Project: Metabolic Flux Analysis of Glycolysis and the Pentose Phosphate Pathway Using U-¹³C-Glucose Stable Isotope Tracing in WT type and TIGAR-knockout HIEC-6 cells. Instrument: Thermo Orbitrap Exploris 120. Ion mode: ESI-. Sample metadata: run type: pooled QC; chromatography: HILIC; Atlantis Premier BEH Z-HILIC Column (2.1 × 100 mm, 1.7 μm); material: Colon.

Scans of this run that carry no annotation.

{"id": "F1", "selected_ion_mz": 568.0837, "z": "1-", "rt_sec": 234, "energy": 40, "mz": [79.9574,201.0716,202.0788,203.0869,237.0916], "intensity": [15.9,4.5,9.3,9.7,100.0]}

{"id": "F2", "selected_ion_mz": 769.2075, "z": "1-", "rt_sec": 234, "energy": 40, "mz": [79.9574,201.0712,202.0788,203.0870,237.0914,238.0947], "intensity": [12.8,2.6,6.8,7.0,100.0,5.0]}

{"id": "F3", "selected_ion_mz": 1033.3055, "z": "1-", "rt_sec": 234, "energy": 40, "mz": [79.9575,201.0712,202.0788,203.0870,237.0607,237.0916,497.1723,513.1450], "intensity": [10.3,20.3,54.8,51.5,2.7,100.0,31.7,3.6]}

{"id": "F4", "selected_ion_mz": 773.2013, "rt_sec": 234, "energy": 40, "mz": [79.9574,201.0715,202.0788,203.0871,237.0916,238.0946,239.0880,240.0905,497.1725,513.1455], "intensity": [12.4,4.9,11.3,11.7,100.0,9.7,11.7,2.6,18.6,3.5]}

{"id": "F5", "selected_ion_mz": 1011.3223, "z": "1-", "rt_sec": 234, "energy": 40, "mz": [79.9574,201.0713,202.0788,202.9786,203.0869,237.0602,237.0915,497.1718,499.4512,513.1405], "intensity": [12.0,34.5,95.3,2.3,100.0,2.5,96.8,32.7,2.3,11.8]}

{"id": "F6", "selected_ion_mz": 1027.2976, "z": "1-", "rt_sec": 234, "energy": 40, "mz": [79.9576,201.0716,202.0788,203.0870,237.0605,237.0917,387.3196,513.1459,522.5324,719.6135], "intensity": [6.1,34.6,95.0,100.0,2.2,89.3,2.3,33.7,2.3,2.3]}

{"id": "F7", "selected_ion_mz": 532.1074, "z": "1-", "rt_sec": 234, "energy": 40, "mz": [79.9574,201.0715,202.0788,203.0872,237.0601,237.0916,237.1226], "intensity": [12.4,21.1,57.4,57.3,2.3,100.0,2.7]}

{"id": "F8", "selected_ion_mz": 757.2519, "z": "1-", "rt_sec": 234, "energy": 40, "mz": [79.9575,106.9810,201.0717,202.0788,203.0872,237.0598,237.0917,237.1231,497.1728], "intensity": [9.0,2.2,27.5,62.1,61.1,2.7,100.0,2.5,39.6]}

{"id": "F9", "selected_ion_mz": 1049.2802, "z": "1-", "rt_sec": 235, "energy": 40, "mz": [79.9574,201.0709,202.0788,203.0869,237.0602,237.0914,497.1721,513.1457], "intensity": [7.2,19.3,43.7,43.4,2.5,100.0,22.4,17.8]}

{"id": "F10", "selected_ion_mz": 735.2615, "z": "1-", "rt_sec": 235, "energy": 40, "mz": [79.9574,201.0717,202.0788,202.1029,203.0869,219.0814,237.0607,237.0915,497.1716,735.2590], "intensity": [13.6,37.0,90.2,3.9,92.8,2.5,2.4,100.0,7.4,4.3]}

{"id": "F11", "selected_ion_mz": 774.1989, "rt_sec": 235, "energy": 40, "mz": [79.9575,201.0713,202.0788,203.0867,237.0915,238.0945,239.0879,240.0931,497.1708,498.1747], "intensity": [14.9,19.5,53.1,57.4,100.0,46.6,21.4,3.6,8.9,17.4]}

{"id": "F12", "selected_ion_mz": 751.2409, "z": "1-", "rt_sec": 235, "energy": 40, "mz": [79.9575,201.0712,202.0788,203.0524,203.0872,219.0831,237.0916,513.1496,745.3560,751.2462], "intensity": [11.2,44.0,100.0,3.7,96.6,3.3,78.8,4.7,3.1,6.1]}

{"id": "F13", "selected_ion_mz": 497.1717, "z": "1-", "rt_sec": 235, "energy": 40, "mz": [79.9575,81.9536,201.0715,202.0788,202.1028,203.0868,237.0916,238.0949,239.0880,240.0903], "intensity": [10.1,5.8,34.6,89.5,4.2,100.0,33.5,32.1,25.1,20.4]}

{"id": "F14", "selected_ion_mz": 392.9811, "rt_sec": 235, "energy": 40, "mz": [61.9884,79.9575,116.9288,126.9007,173.8597,201.0716,202.0788,203.0870,237.0918,329.9849], "intensity": [45.9,5.9,12.4,8.4,8.6,38.5,95.1,100.0,8.6,15.7]}

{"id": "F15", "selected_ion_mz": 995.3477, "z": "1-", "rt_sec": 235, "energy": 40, "mz": [79.9578,201.0718,202.0788,203.0873,237.0916,238.0932,253.2059,320.7418,449.3623,497.1739], "intensity": [6.0,31.9,100.0,98.2,48.6,3.0,2.9,3.1,2.9,20.3]}

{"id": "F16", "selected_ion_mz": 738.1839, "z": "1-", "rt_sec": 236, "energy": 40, "mz": [79.9575,88.0406,132.0298,162.0413,201.0712,202.0788,203.0871,206.0669,237.0916,238.0973], "intensity": [9.6,6.4,5.1,9.2,38.5,97.7,100.0,20.5,82.9,3.4]}

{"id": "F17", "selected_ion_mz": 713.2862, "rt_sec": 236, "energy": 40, "mz": [201.0717,202.0556,202.0788,203.0516,203.0868,237.0921], "intensity": [41.8,6.3,100.0,3.0,99.4,8.1]}

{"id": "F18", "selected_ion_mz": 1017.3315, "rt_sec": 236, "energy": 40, "mz": [79.9574,201.0714,202.0788,203.0869,231.9223,237.0609,237.0914,286.1583,497.1721,852.8905], "intensity": [7.8,34.2,93.9,100.0,3.3,4.0,85.8,3.2,32.5,3.4]}

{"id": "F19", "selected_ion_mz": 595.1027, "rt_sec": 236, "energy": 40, "mz": [79.9574,201.0721,202.0788,202.1029,202.9781,203.0871,219.0814,237.0917,238.0938,497.1743], "intensity": [16.4,36.8,90.7,4.5,3.1,95.1,2.9,100.0,3.8,7.7]}

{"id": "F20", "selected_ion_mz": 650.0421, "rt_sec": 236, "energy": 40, "mz": [79.9577,116.9287,117.9287,162.8029,201.0713,202.0788,203.0871,225.8182,237.0915,550.6170], "intensity": [3.6,58.6,4.0,3.1,40.5,100.0,88.4,3.1,25.2,3.4]}

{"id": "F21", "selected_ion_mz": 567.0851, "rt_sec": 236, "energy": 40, "mz": [79.9575,82.0480,201.0719,202.0788,203.0873,237.0920,238.0950,239.0891,557.3704], "intensity": [17.6,2.9,38.9,92.1,100.0,90.3,4.3,8.0,3.2]}

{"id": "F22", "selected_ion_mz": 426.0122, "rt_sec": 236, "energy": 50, "mz": [56.0188,89.8656,176.7946,201.0717,202.0788,203.0869,392.0287,406.0229], "intensity": [2.5,3.2,2.9,32.9,89.6,100.0,3.3,2.7]}

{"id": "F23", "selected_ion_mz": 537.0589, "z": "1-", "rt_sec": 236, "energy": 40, "mz": [162.0410,201.0712,202.0788,203.0870,206.0663,298.9641,329.9887], "intensity": [5.5,33.1,93.7,100.0,8.1,4.8,4.1]}

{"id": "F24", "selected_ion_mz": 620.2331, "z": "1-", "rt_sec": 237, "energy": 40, "mz": [79.9573,106.9812,120.8782,200.9907,201.0715,202.0788,203.0871,237.0608,237.0916,237.1224], "intensity": [14.8,3.3,2.6,2.3,31.2,77.3,83.1,4.2,100.0,4.2]}

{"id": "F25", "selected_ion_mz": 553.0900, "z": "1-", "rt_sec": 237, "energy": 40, "mz": [52.0272,159.0308,201.0717,202.0788,202.9776,203.0872,259.0741], "intensity": [2.3,2.8,35.5,94.3,4.4,100.0,5.6]}

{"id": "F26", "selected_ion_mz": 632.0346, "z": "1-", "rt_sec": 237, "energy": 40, "mz": [59.0140,127.9356,201.0713,202.0788,203.0869,237.0912,282.1740,369.3785,421.7100,603.9828], "intensity": [4.4,3.2,39.3,87.7,100.0,6.2,3.0,3.3,4.1,3.4]}

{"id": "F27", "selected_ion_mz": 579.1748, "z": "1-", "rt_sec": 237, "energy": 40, "mz": [79.9576,201.0710,202.0788,203.0508,203.0871,237.0919,244.2888,400.9677,496.2964,497.1720], "intensity": [7.8,38.0,100.0,4.1,93.4,68.5,2.9,3.2,2.9,7.7]}

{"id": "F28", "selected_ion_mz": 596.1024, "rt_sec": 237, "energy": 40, "mz": [201.0717,202.0788,203.0513,203.0871,237.0922,238.0948,256.3154,506.9057,548.2236], "intensity": [37.9,96.5,4.1,100.0,10.1,6.3,2.8,2.9,3.0]}

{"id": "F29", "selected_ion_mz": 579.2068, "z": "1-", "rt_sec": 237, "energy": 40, "mz": [79.9583,201.0282,201.0717,202.0788,203.0496,203.0871,237.0914,300.7345,472.3365,497.1731], "intensity": [3.5,3.0,41.0,98.8,3.7,100.0,43.8,3.3,2.8,4.2]}

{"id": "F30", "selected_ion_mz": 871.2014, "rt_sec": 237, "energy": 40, "mz": [201.0713,202.0788,202.9787,203.0867,237.0918,281.2640,284.1785,437.6599,742.5806], "intensity": [36.5,92.2,2.6,100.0,16.4,2.4,3.6,2.9,3.1]}

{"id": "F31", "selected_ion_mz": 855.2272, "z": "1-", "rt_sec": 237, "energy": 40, "mz": [168.8693,201.0714,202.0788,203.0523,203.0868,215.2162,237.0915,649.9641], "intensity": [2.7,34.6,95.6,3.3,100.0,2.5,11.0,3.1]}

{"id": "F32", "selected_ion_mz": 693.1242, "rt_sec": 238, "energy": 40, "mz": [65.9990,169.1324,201.0715,202.0788,203.0518,203.0870,219.0809,237.0921,298.7816,413.6605], "intensity": [2.5,2.5,31.5,90.4,2.8,100.0,2.6,14.8,2.6,2.7]}

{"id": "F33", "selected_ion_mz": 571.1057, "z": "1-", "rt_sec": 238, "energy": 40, "mz": [69.0201,155.8514,201.0714,202.0788,203.0868,237.0918,295.0533,304.1353], "intensity": [2.9,3.4,37.0,96.3,100.0,19.3,5.8,2.9]}

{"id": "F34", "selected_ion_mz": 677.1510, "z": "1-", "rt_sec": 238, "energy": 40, "mz": [61.0922,128.0967,133.1110,149.1044,201.0719,202.0788,203.0872,206.1274,237.0926,292.3359], "intensity": [3.0,3.4,3.2,3.3,40.7,100.0,96.4,4.0,12.8,3.5]}

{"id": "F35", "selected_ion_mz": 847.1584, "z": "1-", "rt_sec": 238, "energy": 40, "mz": [121.9252,201.0714,202.0788,203.0872,237.0914,399.4659], "intensity": [3.1,34.2,100.0,99.7,5.2,3.3]}

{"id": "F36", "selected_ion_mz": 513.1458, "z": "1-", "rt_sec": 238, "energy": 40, "mz": [59.0138,79.9576,201.0714,202.0788,202.1027,203.0870,237.0605,237.0914,252.8187,513.1487], "intensity": [3.4,13.4,26.0,72.9,3.6,66.0,3.4,100.0,2.4,3.4]}

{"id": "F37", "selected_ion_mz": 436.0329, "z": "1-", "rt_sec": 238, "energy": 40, "mz": [59.0140,141.0171,201.0331,201.0712,202.0788,203.0346,203.0867,208.2396], "intensity": [21.6,11.7,3.0,38.2,94.5,3.5,100.0,3.9]}

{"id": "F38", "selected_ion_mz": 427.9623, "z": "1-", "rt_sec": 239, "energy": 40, "mz": [175.1286,201.0712,202.0788,203.0868,329.9874], "intensity": [2.9,37.9,94.9,100.0,4.4]}

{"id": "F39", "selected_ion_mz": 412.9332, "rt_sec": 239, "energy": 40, "mz": [58.8886,59.0140,201.0714,202.0788,203.0873,233.7510,238.8271], "intensity": [3.0,13.5,34.5,100.0,88.7,2.9,3.3]}

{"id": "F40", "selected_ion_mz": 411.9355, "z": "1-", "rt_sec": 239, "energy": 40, "mz": [59.0140,60.0527,69.9521,201.0717,202.0788,203.0870,235.9745,329.9883,388.3051], "intensity": [14.1,3.3,3.1,39.9,91.6,100.0,5.3,3.4,3.3]}

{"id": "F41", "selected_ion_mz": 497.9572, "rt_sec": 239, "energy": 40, "mz": [59.0140,77.0486,141.0175,201.0718,202.0788,203.0871,235.9751,236.7706,352.1044], "intensity": [15.4,2.9,5.8,40.8,100.0,98.8,13.6,3.6,3.6]}

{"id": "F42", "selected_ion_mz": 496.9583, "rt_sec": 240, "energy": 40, "mz": [53.9796,59.0141,73.0097,87.9863,200.9830,201.0711,202.0788,203.0867,234.9769,237.0920], "intensity": [3.8,9.4,3.2,3.0,3.1,36.4,92.3,100.0,4.9,6.6]}

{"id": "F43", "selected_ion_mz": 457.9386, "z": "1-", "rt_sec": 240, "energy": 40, "mz": [116.9725,152.9164,155.8868,167.9410,201.0712,202.0788,203.0868,211.9298], "intensity": [3.4,4.9,3.7,4.0,50.1,100.0,96.7,20.3]}

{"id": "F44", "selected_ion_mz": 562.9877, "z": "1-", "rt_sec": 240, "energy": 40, "mz": [59.0139,82.9184,115.1575,141.0175,201.0715,202.0788,202.1029,203.0870,235.9738,317.9761], "intensity": [50.6,2.8,3.1,14.3,35.7,100.0,4.9,91.7,37.2,7.1]}

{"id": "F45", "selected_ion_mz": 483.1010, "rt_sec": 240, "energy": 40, "mz": [59.0139,79.9575,141.0169,201.0713,202.0788,203.0871,235.9740,236.9737,237.0916,319.0949], "intensity": [80.1,7.5,21.7,20.1,50.2,55.0,13.7,31.7,100.0,20.4]}

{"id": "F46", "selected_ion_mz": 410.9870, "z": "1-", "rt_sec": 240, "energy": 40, "mz": [59.0139,76.0318,91.8634,141.0171,201.0715,202.0788,203.0871,246.9813,328.9829,399.4758], "intensity": [74.3,2.7,3.2,48.5,41.3,91.6,100.0,70.3,13.6,3.0]}

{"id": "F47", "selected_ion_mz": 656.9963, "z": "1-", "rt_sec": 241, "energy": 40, "mz": [59.0139,141.0171,182.9892,201.0720,202.0788,203.0874,246.9814,328.9848,410.9881,492.9916], "intensity": [51.3,65.6,3.9,15.1,35.6,33.6,100.0,80.1,49.5,2.2]}

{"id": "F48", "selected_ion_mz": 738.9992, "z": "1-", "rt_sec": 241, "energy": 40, "mz": [59.0138,141.0170,182.9895,201.0711,202.0788,203.0868,246.9812,328.9845,410.9875,492.9893], "intensity": [39.4,62.3,4.1,9.5,27.1,28.6,100.0,57.9,64.5,9.6]}

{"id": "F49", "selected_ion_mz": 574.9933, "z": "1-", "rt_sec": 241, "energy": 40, "mz": [59.0139,141.0170,182.9897,201.0715,202.0788,203.0870,230.2204,246.9812,328.9846,410.9885], "intensity": [81.0,76.3,5.6,34.2,79.6,85.6,2.6,100.0,96.8,13.3]}

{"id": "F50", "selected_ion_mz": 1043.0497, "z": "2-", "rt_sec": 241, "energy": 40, "mz": [59.0139,141.0171,202.0788,203.0870,223.0202,305.0234,387.0267,469.0299,551.0323,633.0371], "intensity": [28.8,100.0,11.0,11.0,16.3,18.5,27.3,19.2,12.3,4.6]}

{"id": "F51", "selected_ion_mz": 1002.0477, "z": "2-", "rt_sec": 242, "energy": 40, "mz": [59.0139,141.0171,201.0716,202.0788,203.0869,223.0202,305.0236,387.0264,469.0296,551.0327], "intensity": [37.3,100.0,11.0,26.5,26.2,14.7,21.3,16.3,10.1,8.2]}

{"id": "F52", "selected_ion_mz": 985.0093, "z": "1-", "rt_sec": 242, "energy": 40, "mz": [59.0139,141.0171,201.0716,202.0788,203.0874,246.9814,328.9847,410.9876,492.9906,574.9944], "intensity": [23.5,57.0,11.0,27.7,28.5,100.0,53.4,40.4,27.2,28.8]}

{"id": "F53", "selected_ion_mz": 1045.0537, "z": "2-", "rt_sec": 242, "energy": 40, "mz": [59.0139,141.0171,142.0206,202.0788,203.0871,223.0204,305.0237,387.0269,389.0320,469.0294], "intensity": [31.6,100.0,15.5,13.3,14.4,11.7,13.8,18.2,8.7,11.8]}

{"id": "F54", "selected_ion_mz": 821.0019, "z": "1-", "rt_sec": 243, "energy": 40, "mz": [59.0139,141.0170,201.0714,202.0788,203.0870,246.9813,328.9845,410.9874,492.9904,574.9907], "intensity": [34.2,57.4,14.3,26.1,30.3,100.0,41.8,67.9,18.0,7.7]}

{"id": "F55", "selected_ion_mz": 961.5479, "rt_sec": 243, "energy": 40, "mz": [59.0139,141.0170,201.0714,202.0788,203.0870,223.0201,305.0232,387.0266,469.0285,551.0316], "intensity": [44.8,100.0,8.9,22.9,23.8,14.4,26.0,28.1,11.2,3.1]}

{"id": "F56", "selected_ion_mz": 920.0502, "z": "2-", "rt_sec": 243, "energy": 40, "mz": [59.0139,141.0171,201.0715,202.0788,203.0868,223.0209,305.0233,387.0254,469.0316,551.0345], "intensity": [24.7,57.0,41.5,100.0,96.3,9.4,12.3,13.2,7.2,4.7]}

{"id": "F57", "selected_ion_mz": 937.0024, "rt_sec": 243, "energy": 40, "mz": [59.0138,116.9726,141.0170,201.0715,202.0788,203.0870,280.9787,362.9817,444.9830,526.9874], "intensity": [20.2,100.0,39.7,30.8,81.5,93.9,25.2,35.9,16.4,7.9]}

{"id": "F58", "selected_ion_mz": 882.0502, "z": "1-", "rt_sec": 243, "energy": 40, "mz": [59.0138,141.0170,142.0202,143.0214,201.0712,202.0788,203.0867,305.0227,307.0280,387.0253], "intensity": [67.2,86.0,24.7,15.0,39.9,90.0,100.0,16.0,11.4,12.3]}

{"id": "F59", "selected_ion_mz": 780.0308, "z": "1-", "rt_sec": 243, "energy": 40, "mz": [59.0139,124.0076,141.0170,201.0713,202.0788,203.0872,206.0104,288.0128,370.0165,452.0192], "intensity": [16.5,100.0,25.3,6.5,20.1,20.1,39.7,14.3,18.6,7.4]}

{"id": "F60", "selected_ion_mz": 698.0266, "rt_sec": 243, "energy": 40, "mz": [59.0138,124.0077,141.0170,201.0713,202.0788,203.0872,206.0104,288.0129,305.0229,370.0161], "intensity": [14.2,100.0,17.9,6.7,15.8,14.6,43.4,11.2,2.9,11.5]}
